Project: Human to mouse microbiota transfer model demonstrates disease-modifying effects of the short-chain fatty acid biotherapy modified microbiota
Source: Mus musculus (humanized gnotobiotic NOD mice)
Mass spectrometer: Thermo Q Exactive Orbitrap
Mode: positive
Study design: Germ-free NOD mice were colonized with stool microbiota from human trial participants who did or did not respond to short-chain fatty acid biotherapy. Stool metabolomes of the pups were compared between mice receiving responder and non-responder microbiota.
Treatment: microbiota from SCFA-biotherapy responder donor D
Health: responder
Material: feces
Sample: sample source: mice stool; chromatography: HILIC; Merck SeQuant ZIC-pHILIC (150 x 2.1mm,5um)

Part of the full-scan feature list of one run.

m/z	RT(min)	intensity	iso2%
331.1500	10.53	1.3e6	-
189.1238	10.53	1.2e6	-
398.2044	10.54	5.5e6	-
204.1598	10.54	2.4e6	-
165.1026	10.54	2.3e6	-
326.1824	10.54	1.9e6	-
169.0693	10.54	1.4e6	-
142.0864	10.54	1.2e6	-
374.2163	10.54	1.2e6	-
218.1132	10.54	1.2e6	-
416.1570	10.54	1.1e6	-
204.1130	10.56	5.4e6	-
221.1135	10.56	4.0e6	-
248.0510	10.56	2.8e6	-
204.0068	10.56	2.0e6	-
326.1444	10.56	2.0e6	-
456.2080	10.56	1.4e6	-
220.0828	10.56	1.2e6	-
307.1657	10.56	1.0e6	-
142.0696	10.56	1.0e6	-
370.1611	10.57	2.6e6	-
337.1451	10.57	1.9e6	-
197.0926	10.57	1.9e6	-
152.0708	10.57	1.6e6	-
230.0837	10.57	1.2e6	-
198.1132	10.57	1.2e6	-
372.0749	10.57	1.2e6	-
162.1128	10.59	4.9e6	-
347.0953	10.59	4.3e6	-
256.1293	10.59	4.0e6	-
203.0557	10.59	2.6e6	-
236.1030	10.59	2.5e6	-
359.1573	10.59	1.9e6	-
203.1394	10.59	1.2e6	-
367.1485	10.59	1.1e6	-
421.1834	10.59	1.1e6	-
415.1520	10.59	1.1e6	-
160.0801	10.59	1.0e6	-
245.1129	10.60	3.6e6	-
322.1406	10.60	1.7e6	-
401.1672	10.60	1.4e6	-
796.3080	10.60	1.3e6	-
355.1495	10.60	1.1e6	-
449.2326	10.62	5.2e6	-
268.1179	10.62	3.6e6	-
114.0550	10.62	3.4e6	-
314.1598	10.62	2.9e6	-
206.0663	10.62	2.8e6	-
211.1180	10.62	1.8e6	-
365.1555	10.62	1.6e6	-
193.1422	10.62	1.4e6	-
170.0929	10.62	1.3e6	-
241.1552	10.62	1.2e6	-
556.1668	10.62	1.2e6	-
250.1432	10.62	1.2e6	-
156.0771	10.63	3.7e6	-
123.0554	10.63	2.9e6	-
325.1762	10.63	2.5e6	-
287.1365	10.63	1.1e6	-
286.0913	10.63	1.0e6	-
300.1442	10.65	2.4e6	-
356.1465	10.65	1.5e6	-
280.0924	10.65	1.4e6	-
189.0874	10.66	5.3e6	-
146.0815	10.66	3.6e6	-
251.1032	10.66	3.4e6	-
246.1452	10.66	2.1e6	-
354.1667	10.66	1.9e6	-
192.0662	10.66	1.8e6	-
364.1714	10.66	1.7e6	-
437.2403	10.66	1.6e6	-
144.0810	10.66	1.2e6	-
355.2230	10.68	3.3e6	-
233.1005	10.68	3.3e6	-
341.1832	10.68	2.7e6	-
243.1344	10.68	2.6e6	-
337.1412	10.68	2.1e6	-
250.0937	10.68	1.1e6	-
206.0819	10.68	1.0e6	-
164.0921	10.69	5.2e6	-
378.1765	10.69	2.1e6	-
188.1287	10.69	1.4e6	-
381.1660	10.69	1.3e6	-
217.1081	10.69	1.0e6	-
433.1224	10.71	3.4e6	-
186.1131	10.71	2.8e6	-
266.1137	10.71	2.4e6	-
194.1033	10.71	1.9e6	-
211.0697	10.71	1.5e6	-
209.0922	10.71	1.3e6	-
298.1489	10.72	2.1e6	-
175.1083	10.72	1.6e6	-
348.1767	10.72	1.3e6	-
352.1508	10.72	1.1e6	-
329.1338	10.74	2.6e6	-
494.1506	10.74	1.1e6	-
333.1335	10.75	2.5e6	-
263.1325	10.75	1.5e6	-
148.0395	10.75	1.4e6	-
254.1384	10.77	4.1e6	-
196.0722	10.77	3.5e6	-
222.0770	10.77	3.5e6	-
220.1084	10.77	3.0e6	-
300.1200	10.77	2.6e6	-
298.0902	10.77	2.5e6	-
134.0603	10.77	2.0e6	-
291.1556	10.77	1.8e6	-
181.0593	10.77	1.3e6	-
291.0851	10.77	1.2e6	-
316.1522	10.77	1.2e6	-
371.1586	10.77	1.1e6	-
459.0780	10.77	1.1e6	-
208.0816	10.78	5.3e6	-
191.0540	10.78	3.4e6	-
208.0343	10.78	2.8e6	-
144.0447	10.78	1.9e6	-
233.1130	10.78	1.5e6	-
350.1606	10.78	1.4e6	-
424.1823	10.78	1.1e6	-
162.0625	10.78	1.0e6	-
252.0248	10.80	4.6e6	-
246.1089	10.80	1.4e6	-
340.1583	10.80	1.4e6	-
333.1153	10.80	1.4e6	-
116.0496	10.80	1.1e6	-
498.1240	10.81	4.4e6	-
234.0880	10.81	2.3e6	-
246.0167	10.81	2.0e6	-
368.1464	10.81	1.8e6	-
537.1706	10.81	1.4e6	-
321.1452	10.81	1.1e6	-
327.1540	10.83	3.9e6	-
415.1145	10.83	2.2e6	-
454.2384	10.83	1.8e6	-
274.2130	10.83	1.4e6	-
248.1497	10.83	1.3e6	-
258.1456	10.83	1.1e6	-
306.1555	10.83	1.1e6	-
165.0763	10.83	1.1e6	-
208.0286	10.84	4.9e6	-
258.0974	10.84	4.8e6	-
214.1192	10.84	3.6e6	-
360.1650	10.84	3.6e6	-
208.0984	10.84	3.6e6	-
288.1435	10.84	2.6e6	-
146.0717	10.84	2.2e6	-
324.1112	10.84	2.0e6	-
159.0633	10.84	1.9e6	-
205.0824	10.84	1.4e6	-
207.9856	10.84	1.1e6	-
271.0699	10.84	1.1e6	-
187.0584	10.86	3.3e6	-
202.1193	10.86	2.6e6	-
265.1186	10.86	2.6e6	-
280.1659	10.86	2.4e6	-
244.1549	10.86	1.8e6	-
383.1819	10.86	1.7e6	-
349.1519	10.86	1.6e6	-
232.0479	10.86	1.4e6	-
342.1552	10.86	1.3e6	-
208.1179	10.86	1.2e6	-
330.1675	10.86	1.2e6	-
153.0544	10.86	1.1e6	-
270.1459	10.86	1.0e6	-
208.0447	10.87	4.2e6	-
272.1252	10.87	4.0e6	-
214.1080	10.87	2.7e6	-
138.0434	10.87	2.1e6	-
266.0890	10.87	1.9e6	-
348.1560	10.87	1.8e6	-
147.0655	10.87	1.4e6	-
288.1204	10.87	1.2e6	-
137.0811	10.87	1.1e6	-
355.1494	10.87	1.1e6	-
249.1093	10.87	1.1e6	-
559.1510	10.89	2.2e6	-
252.1596	10.89	1.6e6	-
290.0867	10.91	5.6e6	-
175.0794	10.91	3.4e6	-
227.1282	10.91	3.1e6	-
219.0878	10.91	1.8e6	-
225.0987	10.92	5.2e6	-
301.0897	10.92	4.3e6	-
196.1084	10.92	3.6e6	-
324.1303	10.92	3.4e6	-
334.1764	10.92	3.1e6	-
208.0937	10.92	2.7e6	-
260.1024	10.92	1.7e6	-
192.1240	10.92	1.5e6	-
313.0525	10.92	1.4e6	-
255.0975	10.94	2.1e6	-
278.1131	10.95	2.1e6	-
371.1568	10.95	1.5e6	-
169.0694	10.95	1.4e6	-
304.1391	10.95	1.3e6	-
434.1662	10.95	1.2e6	-
399.1760	10.98	4.3e6	-
215.1032	10.98	3.0e6	-
305.1500	10.98	2.2e6	-
319.1501	10.98	2.0e6	-
